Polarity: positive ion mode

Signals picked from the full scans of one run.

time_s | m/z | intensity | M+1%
1030 | 236.168 | 4.1e0 | -
1032 | 144.982 | 1.9e1 | -
1032 | 108.904 | 1.0e1 | -
1032 | 171.151 | 9.1e0 | -
1034 | 142.097 | 8.1e0 | -
1035 | 105.957 | 1.1e1 | -
1035 | 143.960 | 7.1e0 | -
1035 | 482.400 | 4.1e0 | -
1036 | 391.283 | 9.1e0 | -
1038 | 100.510 | 4.1e0 | -
1040 | 103.129 | 4.1e0 | -
1040 | 199.179 | 3.0e0 | -
1041 | 103.954 | 1.1e1 | -
1045 | 149.931 | 1.8e1 | -
1047 | 106.905 | 5.1e0 | -
1048 | 144.982 | 1.5e1 | -
1049 | 167.109 | 4.1e0 | -
1049 | 100.503 | 2.0e0 | -
1050 | 234.963 | 1.1e1 | -
1051 | 105.952 | 5.1e0 | -
1052 | 391.278 | 6.1e0 | -
1053 | 686.210 | 7.1e0 | -
1053 | 149.020 | 3.0e0 | -
1053 | 243.886 | 2.0e0 | -
1054 | 685.193 | 8.1e0 | -
1054 | 114.089 | 4.1e0 | -
1054 | 523.855 | 3.0e0 | -
1056 | 144.984 | 1.6e1 | -
1056 | 113.071 | 5.9e0 | -
1056 | 115.088 | 2.0e0 | -
1057 | 108.078 | 9.1e0 | -
1057 | 111.088 | 7.1e0 | -
1057 | 100.084 | 3.0e0 | -
1058 | 108.082 | 1.1e1 | -
1058 | 124.088 | 1.0e1 | -
1058 | 141.065 | 8.9e0 | -
1058 | 170.101 | 8.1e0 | -
1061 | 254.952 | 8.1e0 | -
1062 | 236.956 | 1.3e1 | -
1063 | 566.871 | 1.7e1 | -
1063 | 108.904 | 4.1e0 | -
1063 | 413.253 | 4.1e0 | -
1064 | 357.261 | 1.8e1 | -
1068 | 103.088 | 1.6e1 | -
1069 | 121.959 | 2.0e1 | -
1073 | 225.888 | 2.6e1 | -
1073 | 158.005 | 2.1e1 | -
1073 | 110.953 | 1.8e1 | -
1073 | 211.428 | 1.2e1 | -
1075 | 367.787 | 2.3e1 | -
1075 | 122.966 | 1.3e1 | -
1076 | 131.973 | 2.7e1 | -
1076 | 127.456 | 2.3e1 | -
1076 | 185.927 | 1.3e1 | -
1076 | 568.676 | 1.2e1 | -
1077 | 171.978 | 2.3e1 | -
1077 | 487.700 | 1.6e1 | -
1077 | 217.865 | 1.1e1 | -
1079 | 521.679 | 2.6e1 | -
1079 | 597.627 | 2.2e1 | -
1079 | 632.603 | 1.2e1 | -
1079 | 654.585 | 1.2e1 | -
1081 | 520.680 | 2.6e1 | -
1081 | 404.765 | 2.4e1 | -
1081 | 176.973 | 1.9e1 | -
1081 | 599.621 | 1.7e1 | -
1081 | 522.668 | 1.7e1 | -
1081 | 247.862 | 1.4e1 | -
1082 | 436.763 | 2.0e1 | -
1082 | 642.594 | 2.0e1 | -
1082 | 710.537 | 1.8e1 | -
1082 | 285.891 | 1.7e1 | -
1082 | 285.828 | 1.7e1 | -
1082 | 743.522 | 1.3e1 | -
1083 | 708.562 | 2.5e1 | -
1083 | 305.892 | 2.2e1 | -
1083 | 514.677 | 2.1e1 | -
1083 | 516.669 | 1.8e1 | -
1083 | 700.554 | 1.8e1 | -
1083 | 497.697 | 1.7e1 | -
1083 | 544.645 | 1.7e1 | -
1085 | 625.591 | 2.1e1 | -
1085 | 634.585 | 1.6e1 | -
1085 | 376.788 | 1.2e1 | -
1085 | 620.600 | 1.2e1 | -
1086 | 517.672 | 2.1e1 | -
1086 | 543.647 | 1.9e1 | -
1086 | 400.751 | 1.6e1 | -
1086 | 818.450 | 1.3e1 | -
1086 | 679.553 | 1.1e1 | -
1086 | 333.814 | 9.1e0 | -
1087 | 444.769 | 2.6e1 | -
1087 | 437.760 | 2.1e1 | -
1087 | 440.769 | 1.9e1 | -
1087 | 657.565 | 1.1e1 | -
1091 | 447.772 | 2.1e1 | -
1092 | 326.851 | 1.3e1 | -
1092 | 726.515 | 7.0e0 | -
1093 | 404.748 | 1.8e1 | -
1093 | 765.517 | 7.8e0 | -
1094 | 385.842 | 1.8e1 | -
1095 | 146.954 | 9.2e0 | -
1095 | 701.556 | 6.1e0 | -
1096 | 108.961 | 1.9e1 | -
1096 | 185.985 | 1.8e1 | -
1096 | 641.586 | 9.1e0 | -
1096 | 487.755 | 8.2e0 | -
1096 | 625.578 | 7.1e0 | -
1097 | 622.625 | 1.0e1 | -
1098 | 434.760 | 8.9e0 | -
1098 | 525.682 | 6.1e0 | -
1099 | 494.756 | 1.3e1 | -
1099 | 343.814 | 1.1e1 | -
1099 | 433.744 | 1.0e1 | -
1099 | 135.970 | 6.1e0 | -
1100 | 259.854 | 2.7e1 | -
1100 | 135.944 | 1.1e1 | -
1100 | 103.963 | 9.1e0 | -
1100 | 290.821 | 8.8e0 | -
1100 | 176.968 | 8.1e0 | -
1101 | 257.854 | 2.4e1 | -
1101 | 204.968 | 1.0e1 | -
1102 | 382.840 | 2.5e1 | -
1102 | 149.940 | 1.1e1 | -
1102 | 158.003 | 5.1e0 | -
1103 | 138.977 | 2.2e1 | -
1103 | 100.013 | 1.1e1 | -
1104 | 267.861 | 9.1e0 | -
1104 | 340.819 | 8.1e0 | -
1107 | 446.765 | 1.7e1 | -
1107 | 488.753 | 8.1e0 | -
1108 | 378.847 | 1.1e1 | -
1108 | 289.886 | 9.6e0 | -
1108 | 698.613 | 4.1e0 | -
1109 | 383.844 | 1.4e1 | -
1110 | 453.768 | 1.2e1 | -
1110 | 447.766 | 1.2e1 | -
1110 | 133.972 | 7.1e0 | -
1110 | 344.798 | 5.1e0 | -
1111 | 126.972 | 1.4e1 | -
1112 | 303.876 | 2.2e1 | -
1112 | 487.723 | 5.1e0 | -
1112 | 111.974 | 2.3e0 | -
1113 | 345.815 | 8.1e0 | -
1113 | 183.960 | 5.1e0 | -
1114 | 142.965 | 2.3e1 | -
1114 | 110.978 | 1.3e1 | -
1114 | 195.910 | 1.1e1 | -
1115 | 291.823 | 1.7e1 | -
1116 | 380.838 | 1.6e1 | -
1116 | 592.662 | 5.1e0 | -
1117 | 103.962 | 1.1e1 | -
1117 | 545.670 | 6.1e0 | -
1118 | 153.959 | 5.8e0 | -
1119 | 144.988 | 8.7e0 | -
1120 | 188.978 | 1.1e1 | -
1120 | 381.834 | 1.1e1 | -
1121 | 142.961 | 2.2e1 | -
1122 | 147.951 | 2.0e1 | -
1122 | 250.853 | 1.1e1 | -
1123 | 144.967 | 1.7e1 | -
1123 | 406.752 | 1.0e1 | -
1123 | 110.975 | 9.1e0 | -
1123 | 526.737 | 9.1e0 | -
1123 | 253.854 | 8.1e0 | -
1124 | 159.963 | 1.3e1 | -
1125 | 125.967 | 1.6e1 | -
1125 | 570.637 | 3.0e0 | -
1126 | 146.960 | 1.6e1 | -
1126 | 161.967 | 1.0e1 | -
1126 | 407.743 | 9.2e0 | -
1126 | 415.767 | 4.1e0 | -
1126 | 598.646 | 4.1e0 | -
1127 | 105.961 | 6.1e0 | -
1128 | 135.946 | 1.7e1 | -
1128 | 138.971 | 1.3e1 | -
1130 | 113.961 | 1.5e1 | -
1130 | 299.076 | 4.2e0 | -
1131 | 221.083 | 1.0e1 | -
1131 | 489.741 | 9.8e0 | -
1132 | 259.850 | 1.0e1 | -
1132 | 440.768 | 9.0e0 | -
1133 | 128.952 | 2.5e1 | -
1133 | 480.679 | 8.1e0 | -
1133 | 155.004 | 5.0e0 | -
1133 | 204.971 | 3.0e0 | -
1135 | 110.979 | 9.1e0 | -
1135 | 548.671 | 7.1e0 | -
1136 | 285.824 | 1.1e1 | -
1136 | 128.030 | 7.1e0 | -
1137 | 147.950 | 2.4e1 | -
1137 | 281.052 | 2.0e1 | -
1138 | 140.953 | 1.9e1 | -
1138 | 298.084 | 1.0e1 | -
1138 | 223.988 | 6.1e0 | -
1138 | 567.655 | 6.1e0 | -
1138 | 381.842 | 6.1e0 | -
1139 | 408.760 | 1.3e1 | -
1139 | 142.965 | 1.2e1 | -
1139 | 298.849 | 9.1e0 | -
1139 | 117.982 | 8.1e0 | -
1139 | 411.768 | 6.1e0 | -
1139 | 153.130 | 6.1e0 | -
1140 | 434.733 | 6.5e0 | -
1141 | 569.638 | 3.0e0 | -
1142 | 113.968 | 1.4e1 | -
1142 | 298.074 | 7.1e0 | -
1142 | 469.737 | 4.8e0 | -
1142 | 100.507 | 4.2e0 | -
1143 | 223.988 | 7.1e0 | -
1143 | 118.939 | 4.1e0 | -
1144 | 297.079 | 2.1e1 | -
1144 | 344.816 | 1.4e1 | -
1144 | 405.760 | 1.3e1 | -
1144 | 545.685 | 6.1e0 | -
1145 | 291.813 | 1.2e1 | -
1145 | 223.064 | 1.2e1 | -
1146 | 128.949 | 2.2e1 | -
1146 | 103.963 | 1.3e1 | -
1146 | 159.967 | 1.1e1 | -
1146 | 124.951 | 4.1e0 | -
1147 | 137.962 | 1.7e1 | -
1147 | 125.968 | 1.6e1 | -
1147 | 391.276 | 5.1e0 | -
1148 | 113.941 | 1.2e1 | -
1150 | 125.962 | 1.7e1 | -
1150 | 110.983 | 8.4e0 | -
1151 | 138.969 | 1.1e1 | -
1151 | 100.955 | 8.5e0 | -
1151 | 432.737 | 6.1e0 | -
1153 | 300.863 | 9.1e0 | -
1153 | 124.958 | 8.0e0 | -
1153 | 105.960 | 4.1e0 | -
1154 | 333.807 | 5.1e0 | -
1155 | 108.964 | 8.1e0 | -
1155 | 339.804 | 7.1e0 | -
1156 | 281.056 | 1.9e1 | -
1156 | 276.843 | 4.1e0 | -
1157 | 550.655 | 7.1e0 | -
1158 | 159.967 | 1.0e1 | -
1159 | 179.070 | 7.1e0 | -
1159 | 383.838 | 6.4e0 | -
1160 | 107.948 | 5.1e0 | -
1161 | 326.847 | 4.1e0 | -
1162 | 149.960 | 6.1e0 | -
1163 | 127.968 | 5.1e0 | -
1166 | 339.808 | 8.1e0 | -
